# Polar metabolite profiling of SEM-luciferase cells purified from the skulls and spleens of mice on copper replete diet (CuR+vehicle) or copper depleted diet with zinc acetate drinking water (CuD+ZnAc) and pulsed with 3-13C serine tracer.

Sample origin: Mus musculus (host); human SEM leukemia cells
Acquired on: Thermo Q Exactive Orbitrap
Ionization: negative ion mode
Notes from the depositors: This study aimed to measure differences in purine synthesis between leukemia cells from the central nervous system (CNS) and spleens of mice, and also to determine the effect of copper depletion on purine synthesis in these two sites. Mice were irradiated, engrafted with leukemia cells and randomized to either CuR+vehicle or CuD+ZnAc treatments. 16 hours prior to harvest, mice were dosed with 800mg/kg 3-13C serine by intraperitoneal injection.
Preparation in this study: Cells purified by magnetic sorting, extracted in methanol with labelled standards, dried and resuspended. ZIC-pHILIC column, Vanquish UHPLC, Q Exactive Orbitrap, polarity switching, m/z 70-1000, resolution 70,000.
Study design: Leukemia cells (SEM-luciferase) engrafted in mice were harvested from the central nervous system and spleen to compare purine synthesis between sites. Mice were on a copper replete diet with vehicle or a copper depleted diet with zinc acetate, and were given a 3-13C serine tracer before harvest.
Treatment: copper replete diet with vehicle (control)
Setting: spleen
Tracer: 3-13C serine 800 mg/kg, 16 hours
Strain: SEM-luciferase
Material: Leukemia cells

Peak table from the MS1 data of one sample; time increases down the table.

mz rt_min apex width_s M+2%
386.018 10.25 9.0e5 13 -
183.013 10.25 3.4e5 39 -
167.989 10.25 2.7e5 25 -
366.042 10.25 2.4e5 9 -
115.077 10.25 2.2e5 10 -
389.018 10.27 7.1e5 13 -
433.062 10.27 5.4e5 16 -
203.068 10.27 4.7e5 16 -
260.126 10.27 3.5e5 16 -
653.078 10.27 3.4e5 7 -
379.069 10.27 2.8e5 20 -
467.087 10.27 2.1e5 8 -
289.034 10.29 2.6e6 14 -
135.024 10.29 1.1e6 10 -
157.015 10.29 1.1e6 24 -
952.056 10.29 4.8e5 10 -
249.062 10.29 4.1e5 17 -
274.142 10.29 4.0e5 20 -
382.994 10.29 1.9e5 6 -
197.978 10.31 1.4e6 36 -
347.061 10.31 7.4e5 18 -
744.988 10.31 5.3e5 14 -
84.009 10.31 3.9e5 53 -
476.074 10.31 3.4e5 6 -
668.992 10.31 2.5e5 10 -
365.086 10.31 2.5e5 18 -
138.002 10.31 2.3e5 16 -
127.004 10.33 3.9e6 48 -
477.070 10.33 1.1e6 18 -
307.049 10.33 1.1e6 17 -
423.061 10.33 4.2e5 21 -
173.082 10.33 3.1e5 16 -
304.993 10.33 2.6e5 10 -
164.036 10.33 2.4e5 6 -
155.000 10.35 4.0e6 15 -
527.957 10.35 1.8e6 15 -
278.953 10.35 9.6e5 15 -
279.054 10.35 9.4e5 18 -
558.914 10.35 6.3e5 17 -
172.958 10.35 6.0e5 7 -
417.009 10.35 4.2e5 17 -
189.041 10.35 2.9e5 43 -
226.997 10.35 2.5e5 20 -
603.968 10.36 3.9e6 14 -
252.491 10.36 3.2e6 14 -
625.953 10.36 1.3e6 17 -
228.997 10.36 1.2e6 39 -
535.039 10.36 1.1e6 14 -
103.004 10.36 1.1e6 53 -
284.979 10.36 9.2e5 9 -
602.989 10.36 8.5e5 32 -
153.991 10.36 6.6e5 44 -
425.994 10.36 5.5e5 7 -
689.060 10.36 4.8e5 14 -
437.021 10.36 4.7e5 10 -
152.987 10.36 4.5e5 16 -
247.047 10.36 4.1e5 16 -
326.975 10.36 3.9e5 36 -
506.295 10.36 3.6e5 14 -
570.966 10.36 3.1e5 9 -
327.181 10.36 3.1e5 43 -
565.962 10.36 2.9e5 8 -
229.987 10.36 2.8e5 22 -
153.946 10.36 2.1e5 29 -
516.974 10.38 2.6e6 10 -
137.034 10.38 2.3e6 16 -
415.038 10.38 2.2e6 17 -
217.036 10.38 1.6e6 16 -
532.450 10.38 8.8e5 13 -
126.500 10.38 6.1e5 15 -
483.045 10.38 4.8e5 26 -
518.474 10.38 4.5e5 11 -
280.451 10.38 4.2e5 8 -
438.984 10.38 4.1e5 13 -
331.073 10.38 3.9e5 14 -
306.052 10.38 3.6e5 16 -
408.012 10.38 3.5e5 13 -
112.004 10.38 3.1e5 21 -
278.057 10.38 3.0e5 11 -
105.758 10.38 2.7e5 20 -
265.149 10.38 2.5e5 8 -
135.037 10.40 6.6e5 16 -
392.905 10.40 6.3e5 11 -
524.964 10.40 5.4e5 9 -
529.958 10.40 5.0e5 22 -
267.016 10.40 3.5e5 11 -
280.950 10.40 3.1e5 13 -
166.051 10.40 2.8e5 71 -
88.988 10.42 1.9e6 22 -
112.988 10.42 1.4e6 5 -
72.993 10.42 1.3e6 29 -
264.474 10.42 8.6e5 15 -
604.971 10.42 7.0e5 15 -
281.465 10.42 6.1e5 9 -
519.192 10.42 5.1e5 20 -
933.022 10.42 4.9e5 11 -
89.006 10.42 3.9e5 13 -
158.922 10.42 3.8e5 18 -
532.950 10.42 2.5e5 5 -
298.158 10.42 2.0e5 32 -
506.029 10.44 2.2e6 17 -
456.994 10.44 1.9e6 14 -
735.998 10.44 1.1e6 13 -
429.032 10.44 5.7e5 14 -
134.989 10.44 4.6e5 18 -
362.994 10.44 3.3e5 58 -
271.465 10.44 3.3e5 8 -
143.035 10.44 2.5e5 7 -
482.049 10.44 2.0e5 11 -
346.057 10.46 3.2e6 25 -
158.926 10.46 1.9e6 17 -
304.983 10.46 1.5e6 18 -
209.019 10.46 9.8e5 14 -
522.044 10.46 8.4e5 13 -
533.207 10.46 7.5e5 20 -
517.974 10.46 7.5e5 14 -
469.972 10.46 6.4e5 15 -
252.993 10.46 5.9e5 17 -
416.042 10.46 3.7e5 14 -
311.063 10.46 3.5e5 20 -
229.036 10.46 2.9e5 40 -
143.108 10.46 2.7e5 88 -
171.103 10.46 2.5e5 54 -
149.046 10.46 2.5e5 25 -
130.040 10.46 2.3e5 20 -
72.993 10.48 1.3e6 5 -
529.977 10.48 3.1e5 6 -
685.012 10.48 3.1e5 16 -
91.717 10.48 3.0e5 18 -
248.942 10.48 2.0e5 14 -
587.033 10.50 1.7e6 14 -
378.038 10.50 1.2e6 24 -
909.997 10.50 1.1e6 11 -
189.052 10.50 1.0e6 14 -
453.022 10.50 6.5e5 14 -
195.052 10.50 5.8e5 22 -
543.943 10.50 5.6e5 13 -
365.522 10.50 4.1e5 15 -
290.969 10.50 4.1e5 23 -
609.090 10.50 3.9e5 21 -
545.970 10.50 3.6e5 20 -
547.223 10.50 3.3e5 15 -
171.067 10.50 2.3e5 20 -
441.000 10.50 2.2e5 8 -
546.504 10.52 4.9e5 11 -
732.052 10.52 4.4e5 16 -
216.952 10.52 4.1e5 22 -
969.057 10.52 4.0e5 10 -
207.031 10.52 3.3e5 26 -
448.006 10.52 2.2e5 20 -
170.009 10.52 2.1e5 5 -
795.058 10.52 1.9e5 9 -
180.031 10.52 1.7e5 14 -
170.958 10.54 1.2e6 17 -
243.015 10.54 7.9e5 14 -
175.036 10.56 2.2e6 5 -
111.020 10.56 6.8e5 26 -
293.052 10.56 3.2e5 15 -
196.062 10.56 3.0e5 24 -
368.010 10.58 4.7e5 18 -
500.973 10.58 3.8e5 17 -
217.959 10.58 2.6e5 13 -
265.057 10.58 1.6e5 9 -
379.034 10.59 3.9e6 33 -
323.030 10.59 3.7e6 15 -
289.116 10.59 1.3e6 12 -
372.005 10.59 8.5e5 18 -
200.994 10.59 6.9e5 15 -
869.054 10.59 4.9e5 9 -
136.054 10.59 3.0e5 48 -
766.059 10.59 2.8e5 10 -
424.078 10.59 2.5e5 7 -
135.971 10.59 2.5e5 22 -
928.111 10.59 2.5e5 7 -
313.166 10.59 1.8e5 12 -
423.061 10.59 1.7e5 9 -
424.979 10.61 1.1e6 13 -
359.991 10.61 9.8e5 14 -
460.029 10.61 3.7e5 14 -
280.024 10.61 3.4e5 13 -
807.003 10.61 2.4e5 9 -
183.007 10.61 2.4e5 15 -
100.004 10.61 2.0e5 47 -
195.030 10.61 1.9e5 7 -
309.048 10.63 1.1e6 16 -
308.979 10.63 1.1e6 13 -
272.001 10.63 8.9e5 15 -
254.992 10.63 5.3e5 14 -
371.540 10.63 4.6e5 18 -
384.034 10.63 4.0e5 10 -
294.016 10.63 3.8e5 17 -
282.085 10.63 3.5e5 8 -
164.029 10.63 3.5e5 25 -
229.013 10.63 2.6e5 9 -
115.077 10.63 2.6e5 20 -
182.976 10.63 2.4e5 21 -
338.990 10.63 2.3e5 9 -
129.056 10.63 2.3e5 45 -
399.044 10.63 2.2e5 8 -
229.987 10.63 1.8e5 8 -
180.522 10.65 1.1e6 13 -
310.116 10.65 2.1e5 22 -
408.033 10.67 9.1e5 24 -
319.045 10.67 8.6e5 32 -
261.967 10.67 7.9e5 20 -
744.088 10.67 3.6e5 15 -
395.029 10.67 2.8e5 15 -
179.036 10.67 2.3e5 21 -
606.077 10.67 2.3e5 12 -
164.072 10.67 1.8e5 15 -
135.051 10.69 9.8e5 28 -
536.070 10.69 8.4e5 12 -
211.002 10.69 5.9e5 17 -
262.019 10.69 2.3e5 13 -
314.030 10.69 2.2e5 9 -
112.988 10.71 1.3e6 32 -
353.010 10.71 1.2e6 17 -
364.043 10.71 7.6e5 20 -
158.010 10.71 4.1e5 14 -
665.218 10.71 3.7e5 17 -
331.073 10.71 3.2e5 35 -
197.914 10.71 3.0e5 13 -
461.905 10.71 2.8e5 40 -
147.050 10.71 2.4e5 16 -
868.301 10.71 2.2e5 13 -
173.082 10.71 2.2e5 55 -
168.031 10.71 2.0e5 14 -
265.149 10.71 2.0e5 38 -
116.007 10.71 1.8e5 8 -
153.986 10.71 1.7e5 14 -
461.059 10.73 7.4e5 17 -
114.020 10.73 5.1e5 28 -
426.043 10.73 4.0e5 10 -
353.054 10.73 3.9e5 18 -
294.996 10.73 3.2e5 7 -
154.051 10.73 2.8e5 31 -
409.033 10.73 2.0e5 22 -
367.065 10.73 1.8e5 8 -
203.104 10.75 8.6e5 15 -
166.015 10.75 5.2e5 132 -
197.019 10.75 4.9e5 12 -
175.018 10.75 3.9e5 16 -
407.085 10.75 2.6e5 54 -
194.047 10.75 2.5e5 14 -
209.057 10.75 2.4e5 12 -
281.052 10.75 2.2e5 24 -
197.978 10.77 1.5e6 47 -
157.026 10.77 4.7e5 21 -
357.001 10.77 4.6e5 12 -
197.972 10.77 3.0e5 45 -
113.036 10.77 2.9e5 73 -
263.042 10.77 2.7e5 16 -
335.044 10.77 2.4e5 21 -
216.929 10.77 2.1e5 35 -
451.075 10.79 5.3e5 18 -
467.047 10.79 5.3e5 14 -
731.068 10.79 2.5e5 12 -
281.249 10.79 2.0e5 39 -
299.042 10.81 3.5e5 14 -
367.053 10.83 1.7e6 31 -
168.984 10.83 7.7e5 126 -
357.048 10.83 3.5e5 13 -
539.071 10.83 3.4e5 15 -
373.102 10.83 3.2e5 15 -
199.002 10.83 3.1e5 12 -
295.068 10.83 2.2e5 53 -
163.062 10.83 2.1e5 28 -
495.081 10.83 2.0e5 33 -
156.013 10.83 2.0e5 42 -
104.036 10.83 1.9e5 10 -
201.077 10.83 1.6e5 16 -
110.991 10.86 2.7e6 132 -
341.074 10.86 2.1e6 17 -
425.083 10.86 1.8e6 15 -
197.978 10.86 1.7e6 21 -
245.031 10.86 1.5e6 15 -
379.090 10.86 5.3e5 75 -
291.017 10.86 2.7e5 10 -
233.031 10.86 2.6e5 74 -
383.048 10.86 2.6e5 38 -
82.030 10.86 2.3e5 68 -
130.999 10.86 2.1e5 24 -
185.083 10.86 1.7e5 12 -
335.008 10.88 3.8e6 15 -
334.012 10.88 1.1e6 14 -
153.991 10.88 8.2e5 21 -
319.013 10.88 7.5e5 15 -
429.090 10.88 4.1e5 13 -
263.022 10.88 4.0e5 12 -
449.039 10.88 3.3e5 32 -
149.046 10.88 2.2e5 50 -
319.032 10.88 2.0e5 9 -
197.997 10.90 1.1e6 51 -
309.507 10.90 9.5e5 13 -
275.014 10.90 4.1e5 76 -
206.031 10.90 3.1e5 14 -
742.073 10.92 1.4e6 14 -
246.034 10.92 2.2e5 14 -
164.072 10.92 1.8e5 33 -
115.004 10.94 2.7e6 60 -
303.018 10.94 1.3e6 14 -
124.008 10.94 1.3e6 5 -
149.010 10.94 1.0e6 14 -
295.032 10.94 7.6e5 12 -
503.056 10.94 6.6e5 5 -
175.018 10.94 4.8e5 22 -
302.021 10.94 4.3e5 12 -
246.991 10.94 3.0e5 9 -
318.016 10.94 2.0e5 13 -
275.089 10.96 9.4e5 13 -
275.042 10.96 9.2e5 25 -
337.023 10.96 4.5e5 15 -
427.077 10.96 2.5e5 20 -
130.040 10.96 2.2e5 16 -
229.987 10.96 2.0e5 31 -
107.000 10.96 1.9e5 14 -
183.030 10.96 1.9e5 17 -
249.062 10.96 1.8e5 13 -
365.019 10.96 1.7e5 9 -
343.033 10.98 6.3e5 17 -
235.047 10.98 5.1e5 20 -
349.056 10.98 4.9e5 15 -
213.041 10.98 4.7e5 15 -
241.060 10.98 2.9e5 24 -
231.052 10.98 2.7e5 24 -
226.182 10.98 2.5e5 73 -
492.944 10.98 2.2e5 36 -
361.019 10.98 2.0e5 14 -
247.047 10.98 1.8e5 20 -
303.084 11.00 2.1e6 14 -
393.009 11.00 1.6e6 25 -
135.051 11.00 8.5e5 50 -
377.014 11.00 6.7e5 10 -
408.061 11.00 6.6e5 24 -
285.074 11.00 5.7e5 13 -
505.066 11.00 3.9e5 28 -
370.980 11.00 3.9e5 13 -
313.021 11.00 3.7e5 16 -
259.047 11.00 3.0e5 15 -
125.036 11.00 2.9e5 63 -
164.036 11.00 1.9e5 35 -
513.092 11.00 1.9e5 18 -
485.098 11.00 1.7e5 9 -
88.988 11.02 3.1e6 33 -
322.046 11.02 1.2e6 16 -
198.000 11.02 5.9e5 9 -
173.046 11.02 3.1e5 85 -
588.006 11.02 2.8e5 9 -
558.114 11.02 1.9e5 7 -
94.030 11.02 1.6e5 22 -
203.057 11.02 1.6e5 16 -
206.968 11.04 6.6e5 15 -
423.995 11.04 5.7e5 14 -
130.088 11.04 2.6e5 49 -
375.039 11.04 2.6e5 47 -
124.023 11.04 2.1e5 39 -
465.090 11.04 2.1e5 30 -
113.000 11.04 2.0e5 27 -
285.026 11.06 8.4e5 16 -
265.057 11.06 7.0e5 14 -
580.961 11.06 4.6e5 23 -
115.040 11.06 3.0e5 127 -
135.971 11.06 2.1e5 21 -
195.030 11.06 1.8e5 28 -
380.017 11.08 2.3e6 18 -
477.071 11.08 5.8e5 16 -
323.063 11.08 5.6e5 20 -
339.058 11.08 4.5e5 51 -
168.981 11.08 3.5e5 9 -
201.005 11.08 2.7e5 17 -
175.062 11.08 2.0e5 7 -
300.050 11.08 2.0e5 17 -
426.071 11.09 1.0e6 22 -
157.015 11.09 1.0e6 74 -
288.918 11.09 7.8e5 92 -
249.062 11.09 2.4e5 10 -
241.036 11.09 1.8e5 16 -
139.023 11.09 1.7e5 9 -
207.051 11.09 1.6e5 7 -
124.004 11.09 1.6e5 17 -
110.991 11.11 2.8e6 15 -
286.920 11.11 1.6e6 146 -
189.504 11.11 7.7e5 10 -
125.995 11.11 7.2e5 53 -
168.985 11.11 6.6e5 6 -
523.076 11.11 4.0e5 29 -
425.074 11.11 2.1e5 14 -
209.057 11.11 2.1e5 10 -
298.158 11.11 2.1e5 21 -
144.997 11.11 2.0e5 20 -
365.038 11.13 7.2e5 14 -
541.087 11.13 4.6e5 24 -
522.080 11.13 2.1e5 13 -
112.004 11.13 2.0e5 43 -
115.077 11.13 1.9e5 50 -
351.058 11.13 1.7e5 6 -
112.988 11.15 1.2e6 38 -
193.036 11.15 5.9e5 19 -
229.977 11.15 5.0e5 48 -
232.010 11.15 2.4e5 28 -
